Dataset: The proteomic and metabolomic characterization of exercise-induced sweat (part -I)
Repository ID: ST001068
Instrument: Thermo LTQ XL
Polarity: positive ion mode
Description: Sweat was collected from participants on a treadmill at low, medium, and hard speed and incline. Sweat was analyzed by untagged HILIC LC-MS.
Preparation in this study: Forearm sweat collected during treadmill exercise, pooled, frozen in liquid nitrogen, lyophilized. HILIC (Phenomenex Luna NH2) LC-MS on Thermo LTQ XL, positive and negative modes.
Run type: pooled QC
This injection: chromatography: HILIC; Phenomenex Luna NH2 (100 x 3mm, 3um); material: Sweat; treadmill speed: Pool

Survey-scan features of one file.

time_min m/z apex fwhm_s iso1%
1.32 301.285 2.1e5 4 -
1.35 150.112 8.0e6 3 -
1.36 186.870 1.4e5 3 -
1.36 151.115 4.7e5 2 -
1.37 177.043 4.8e5 8 -
1.38 134.117 1.8e6 2 8
1.38 164.128 1.8e6 2 7
1.39 283.049 1.3e5 3 -
1.39 120.102 1.4e5 2 -
1.39 90.091 2.7e6 3 5
1.39 181.037 1.2e5 2 -
1.40 72.080 1.5e5 2 -
1.45 287.233 3.3e5 2 -
1.45 104.107 3.2e5 4 -
1.47 87.092 1.4e5 4 -
1.49 186.874 1.4e5 1 -
1.51 90.055 1.5e5 4 -
1.51 195.122 1.9e5 13 -
1.52 74.096 1.4e6 74 -
1.53 150.112 8.0e5 3 -
1.54 186.872 1.3e5 2 -
1.55 90.091 1.6e6 7 -
1.58 74.060 1.6e5 15 -
1.60 217.104 1.4e5 8 -
1.61 116.070 1.3e5 4 -
1.61 118.086 1.6e5 23 -
1.64 87.091 1.7e5 7 -
1.64 164.128 1.8e5 3 -
1.64 186.869 1.4e5 1 -
1.67 134.117 1.3e5 3 -
1.69 100.112 2.6e5 50 -
1.71 186.865 1.4e5 1 -
1.71 74.060 1.3e5 5 -
1.73 186.873 1.4e5 3 -
1.73 246.170 1.2e5 3 -
1.73 217.105 1.6e5 3 -
1.73 124.087 1.2e5 3 -
1.79 186.866 1.3e5 1 -
1.80 104.107 1.5e5 2 -
1.83 217.104 1.8e5 3 -
1.87 116.070 1.4e5 3 -
1.96 116.070 1.4e5 4 -
1.99 195.122 1.3e5 19 -
2.02 231.170 3.5e5 8 -
2.06 118.086 1.8e5 23 -
2.06 87.091 1.2e5 11 -
2.08 74.060 1.2e5 2 -
2.10 106.086 9.1e5 11 -
2.11 88.075 2.7e5 17 -
2.16 186.872 1.4e5 2 -
2.17 126.022 2.3e5 4 -
2.18 124.086 1.3e5 3 -
2.20 186.877 1.3e5 2 -
2.24 87.092 1.4e5 4 -
2.27 217.104 1.5e5 3 -
2.30 76.075 1.3e5 6 -
2.32 195.123 1.3e5 3 -
2.41 124.087 1.3e5 3 -
2.44 182.160 1.6e5 10 -
2.46 87.091 1.3e5 13 -
2.46 186.879 1.9e5 1 -
2.48 186.887 1.4e5 1 -
2.48 74.060 1.3e5 10 -
2.51 115.086 3.6e6 12 -
2.53 116.089 2.0e5 11 -
2.53 70.065 1.5e5 8 -
2.54 139.050 1.9e5 18 -
2.58 217.104 1.4e5 2 -
2.58 90.091 1.3e5 3 -
2.62 409.151 1.5e5 4 -
2.66 427.160 2.2e5 7 -
2.68 186.872 1.5e5 1 -
2.72 118.086 5.6e5 9 -
2.74 176.113 9.1e6 9 -
2.74 175.110 7.0e5 8 -
2.74 129.104 4.3e5 9 -
2.75 166.086 3.0e6 10 9
2.75 139.050 1.5e5 17 -
2.75 116.070 1.2e5 1 -
2.76 120.080 2.2e5 7 -
2.77 139.119 1.3e7 17 -
2.77 132.102 7.5e6 17 7
2.77 92.110 1.0e6 16 -
2.77 138.116 6.0e5 11 -
2.77 130.049 2.1e5 2 -
2.78 186.877 1.5e5 3 -
2.78 64.016 2.4e6 86 -
2.79 86.096 7.2e5 16 -
2.79 105.042 4.4e5 30 -
2.80 174.013 1.4e5 6 -
2.86 427.159 2.0e5 9 -
2.87 409.152 1.6e5 8 -
2.89 186.868 1.6e5 2 -
2.95 62.060 5.8e5 11 -
2.97 409.148 1.4e5 1 -
2.99 139.050 1.4e5 2 -
3.04 74.096 1.4e6 39 -
3.06 74.060 1.2e5 5 -
3.07 217.104 1.4e5 1 -
3.10 87.092 1.3e5 5 -
3.10 186.879 1.5e5 2 -
3.12 124.087 1.3e5 4 -
3.15 186.862 1.2e5 2 -
3.19 122.081 1.6e5 13 -
3.21 409.152 1.3e5 3 -
3.21 115.086 1.3e5 3 -
3.23 409.151 1.4e5 4 -
3.24 150.058 3.6e5 9 -
3.24 158.068 2.3e5 8 -
3.25 138.048 3.5e5 7 -
3.26 155.069 2.4e5 6 -
3.26 109.063 1.6e5 9 -
3.27 156.072 5.1e6 9 -
3.29 87.091 1.4e5 2 -
3.31 186.868 1.5e5 5 -
3.37 186.887 1.2e5 1 -
3.38 86.096 1.5e5 7 -
3.42 204.123 1.8e5 7 -
3.44 409.152 1.3e5 2 -
3.46 206.101 2.8e5 7 -
3.46 84.911 1.4e5 14 -
3.47 205.097 2.2e6 9 -
3.49 188.070 4.5e5 7 -
3.49 409.150 1.5e5 6 -
3.50 427.160 1.8e5 7 -
3.52 118.086 5.4e6 9 7
3.52 124.100 5.2e6 8 -
3.52 72.081 5.7e5 9 -
3.52 77.091 5.2e5 7 -
3.52 123.096 1.3e5 6 -
3.54 115.086 1.3e5 2 -
3.54 186.882 1.3e5 1 -
3.58 116.070 7.9e6 8 -
3.58 186.876 1.6e5 1 -
3.59 117.074 4.6e5 7 -
3.60 121.081 3.2e5 5 -
3.60 75.075 2.6e5 8 -
3.61 122.084 9.6e6 8 -
3.61 70.065 2.3e5 9 -
3.68 186.873 1.5e5 2 -
3.76 122.924 1.6e6 18 -
3.76 208.884 2.2e5 2 -
3.80 292.845 2.9e5 13 -
3.85 79.990 3.2e7 28 -
3.85 206.886 1.0e6 19 -
3.85 81.988 2.5e6 26 -
3.87 124.922 2.2e5 12 -
3.88 186.872 1.4e5 2 -
3.90 290.847 6.9e5 18 -
3.91 80.987 1.5e5 10 -
3.93 80.993 7.4e5 27 -
3.98 80.986 1.3e5 4 -
4.05 186.879 1.6e5 4 -
4.05 182.081 1.1e6 8 -
4.06 257.993 1.5e5 4 -
4.06 183.084 1.4e5 3 -
4.07 268.020 2.4e5 6 -
4.07 192.108 1.8e6 8 -
4.11 233.078 1.8e5 3 -
4.18 186.883 1.6e5 1 -
4.24 233.078 1.4e5 2 -
4.24 186.858 1.5e5 1 -
4.29 186.859 1.5e5 1 -
4.33 186.880 1.9e5 4 -
4.39 186.876 1.3e5 1 -
4.46 118.086 7.4e5 7 -
4.49 174.938 1.9e5 3 -
4.49 242.925 2.8e5 3 -
4.52 64.020 6.1e5 1 -
4.52 64.010 4.4e5 1 -
4.53 186.877 1.4e5 1 -
4.54 363.927 2.0e5 3 -
4.54 228.955 1.9e5 11 -
4.54 430.913 1.3e6 14 -
4.55 64.025 2.2e5 2 -
4.55 64.005 1.8e5 3 -
4.55 106.045 7.6e5 16 -
4.55 159.967 2.8e5 3 -
4.55 199.991 2.0e5 3 -
4.56 90.091 1.8e5 1 -
4.57 100.112 1.6e5 4 -
4.58 90.976 5.8e6 18 -
4.58 132.003 1.5e6 17 -
4.58 136.982 2.3e5 9 -
4.58 199.990 2.0e5 4 -
4.59 294.939 3.0e6 17 6
4.59 498.900 5.4e5 14 -
4.59 64.016 8.2e7 18 2
4.59 226.951 1.2e7 18 -
4.59 158.964 9.5e6 18 -
4.59 362.926 2.7e6 16 -
4.60 105.042 1.7e7 17 -
4.60 62.060 1.9e5 21 -
4.60 90.091 1.4e5 3 -
4.62 65.013 3.5e5 17 -
4.63 186.878 1.8e5 1 -
4.63 64.023 2.9e5 3 -
4.63 227.955 4.8e5 16 -
4.65 106.039 1.4e5 2 -
4.66 363.932 1.7e5 3 -
4.66 90.091 1.5e5 3 -
4.67 100.112 1.5e5 4 -
4.68 78.031 1.3e5 2 -
4.70 64.020 9.2e5 2 -
4.70 64.010 4.8e5 4 -
4.71 295.942 1.4e5 3 -
4.71 186.877 1.7e5 2 -
4.71 116.070 1.6e5 12 -
4.72 199.991 1.3e5 2 -
4.72 64.011 6.9e5 2 -
4.73 64.007 1.5e5 2 -
4.76 64.021 3.3e5 3 -
4.82 242.925 1.6e5 10 -
4.83 242.926 1.6e5 8 -
4.84 64.011 2.5e5 2 -
4.89 115.086 3.0e5 13 -
4.93 124.100 1.4e5 1 -
4.98 81.988 2.1e5 35 -
5.08 116.070 1.7e5 14 -
5.12 125.076 1.3e5 2 -
5.12 74.060 1.2e5 8 -
5.14 164.029 1.9e5 15 -
5.14 132.003 1.9e5 2 -
5.18 87.091 1.6e5 4 -
5.19 120.065 2.7e5 14 -
5.22 74.060 1.3e5 4 -
5.24 186.872 1.5e5 1 -
5.28 87.091 1.3e5 3 -
5.29 125.076 1.4e5 10 -
5.33 186.877 1.8e5 2 -
5.38 74.060 1.3e5 20 -
5.39 158.964 1.8e5 9 -
5.39 427.163 1.4e5 1 -
5.39 162.112 3.3e5 6 -
5.40 91.058 1.8e5 4 -
5.41 427.158 1.7e5 3 -
5.41 90.055 4.3e6 5 -
5.41 94.062 8.9e5 5 -
5.41 186.881 1.4e5 2 -
5.43 226.952 2.4e5 1 -
5.44 186.864 1.5e5 1 -
5.46 186.884 1.3e5 1 -
5.48 90.976 1.4e5 4 -
5.49 186.869 1.3e5 2 -
5.50 81.988 1.5e5 6 -
5.58 120.065 1.3e5 3 -
5.59 113.107 1.5e5 12 -
5.61 186.884 1.3e5 2 -
5.63 124.086 1.3e5 2 -
5.63 226.952 1.3e5 3 -
5.64 158.964 1.2e5 1 -
5.65 116.070 1.5e5 5 -
5.65 75.100 1.3e5 4 -
5.69 186.879 1.4e5 3 -
5.70 150.013 2.6e5 6 -
5.70 124.086 1.2e5 2 -
5.71 81.988 1.3e5 4 -
5.72 132.076 3.4e5 3 -
5.73 106.049 1.5e6 4 -
5.74 133.060 6.2e5 3 -
5.74 177.024 1.4e5 4 -
5.75 81.988 1.4e5 6 -
5.76 113.107 1.5e5 2 -
5.77 147.076 3.9e5 4 -
5.78 90.091 1.4e5 2 -
5.80 186.874 1.3e5 2 -
5.84 247.141 1.8e5 4 -
5.84 116.070 1.6e5 13 -
5.89 139.119 1.4e5 6 -
5.89 81.988 2.0e5 4 -
5.90 76.039 9.8e5 3 -
5.90 186.878 1.5e5 1 -
5.92 186.867 1.4e5 2 -
5.99 115.086 1.3e5 2 -
6.00 87.091 2.5e5 14 -
6.02 124.087 1.4e5 15 -
6.02 186.868 1.6e5 2 -
6.02 139.118 1.6e5 6 -
6.03 267.109 2.2e5 3 -
6.07 115.086 1.5e5 3 -
6.08 139.119 1.3e5 1 -
6.13 139.119 1.8e5 4 -
6.16 90.091 1.5e5 11 -
6.16 115.086 1.3e5 2 -
6.17 116.070 1.7e5 6 -
6.18 186.863 1.4e5 1 -
6.19 72.080 1.2e5 4 -
6.19 75.100 1.5e5 5 -
6.23 90.055 1.3e5 5 -
6.24 116.070 1.4e5 5 -
6.26 186.877 1.7e5 1 -
6.27 195.122 1.6e5 10 -
6.29 160.079 1.3e5 2 -
6.29 115.086 1.8e5 2 -
6.30 176.103 1.0e7 2 6
6.30 159.076 2.1e6 2 -
6.30 198.085 4.5e5 4 -
6.30 351.197 1.7e5 1 -
6.31 186.858 1.5e5 2 -
6.32 90.091 1.3e5 12 -
6.33 139.119 1.6e5 10 -
6.33 195.123 1.3e5 2 -
6.34 75.100 1.5e5 15 -
6.35 186.867 1.7e5 2 -
6.35 116.070 1.3e5 1 -
6.37 124.086 1.3e5 2 -
6.43 168.077 2.4e5 2 -
6.43 136.064 1.5e5 2 -
6.43 173.092 1.2e5 3 -
6.43 130.050 2.0e5 2 -
6.44 148.060 2.8e6 2 5
6.44 154.074 2.7e6 2 -
6.45 139.119 1.4e5 6 -
6.46 90.055 1.5e5 14 -
6.48 186.879 2.0e5 1 -
6.49 115.086 1.2e5 2 -
6.49 156.077 6.7e6 4 6
6.50 165.088 2.4e6 5 -
6.50 110.071 2.6e5 5 -
6.53 124.087 1.5e5 1 -
6.54 139.118 1.6e5 2 -
6.55 90.055 1.6e5 7 -
6.58 134.045 7.2e5 1 -
6.59 139.055 6.2e5 2 -
6.59 75.100 1.4e5 7 -
6.59 90.091 1.4e5 5 -
6.61 116.070 1.8e5 4 -
6.63 86.096 1.3e5 2 -
6.64 163.071 1.3e5 1 -
6.67 139.119 1.4e5 5 -
6.69 249.108 1.5e5 1 -
6.69 90.091 1.5e5 5 -
6.76 195.122 1.8e5 8 -
6.76 186.875 1.6e5 2 -
6.76 186.857 1.5e5 1 -
6.77 165.088 1.5e5 1 -
6.78 75.100 1.5e5 6 -
6.79 90.091 1.4e5 2 -
6.81 205.081 1.6e5 2 -
6.83 235.092 2.7e5 1 -
6.83 72.081 1.4e5 4 -
6.85 186.883 1.9e5 2 -
6.88 124.086 1.3e5 2 -
6.89 139.119 1.2e5 4 -
6.91 195.122 2.2e5 5 -
6.95 90.054 1.5e5 2 -
6.96 186.883 1.6e5 1 -
6.97 124.087 1.7e5 5 -
6.99 139.118 1.4e5 2 -
7.04 72.080 1.3e5 2 -
7.06 195.122 1.7e5 6 -
7.08 186.865 1.8e5 2 -
7.11 90.091 1.3e5 4 -
7.12 90.055 1.6e5 6 -
7.15 186.884 1.8e5 1 -
7.19 186.875 1.8e5 2 -
7.21 175.119 6.6e6 2 6
7.21 185.127 6.5e6 3 -
7.21 184.122 2.4e5 2 -
7.21 249.045 1.2e6 3 -
7.21 359.238 2.6e5 2 -
7.26 72.081 1.3e5 3 -
7.27 79.989 7.0e5 78 -
7.34 116.070 1.3e5 2 -
7.34 139.118 1.3e5 1 -
7.35 185.127 3.2e5 3 -
7.35 154.124 2.6e5 2 -
7.35 90.092 1.5e5 10 -
7.36 155.127 7.1e6 2 -
7.36 137.103 6.1e5 2 -
7.36 147.113 3.6e6 2 6
7.36 130.086 4.1e5 2 -
7.40 75.100 1.6e5 35 -
7.42 133.097 7.4e6 3 6
7.42 116.070 1.1e6 3 -
7.42 70.065 1.9e5 4 -
7.42 115.086 1.2e6 3 -
7.42 285.118 2.2e5 2 -
7.42 156.077 1.9e5 2 -
7.45 186.873 1.9e5 1 -
7.50 75.100 1.4e5 2 -
7.51 213.099 1.8e5 3 -
7.53 90.055 1.4e5 1 -
7.55 186.878 2.5e5 2 -
7.55 90.091 1.4e5 3 -
7.58 186.872 1.9e5 5 -
7.59 90.055 1.3e5 4 -
7.60 87.091 2.7e5 12 -
7.62 116.070 1.5e5 3 -
7.67 195.122 2.4e5 26 -
7.68 72.080 1.3e5 4 -
7.68 139.119 1.4e5 3 -
7.70 186.869 1.9e5 2 -
7.71 124.086 1.3e5 2 -
7.74 90.055 1.8e5 8 -
7.74 116.070 1.7e5 6 -
7.76 186.866 1.5e5 2 -
7.78 90.055 1.4e5 6 -
7.82 90.091 1.3e5 3 -
7.85 124.087 1.4e5 2 -
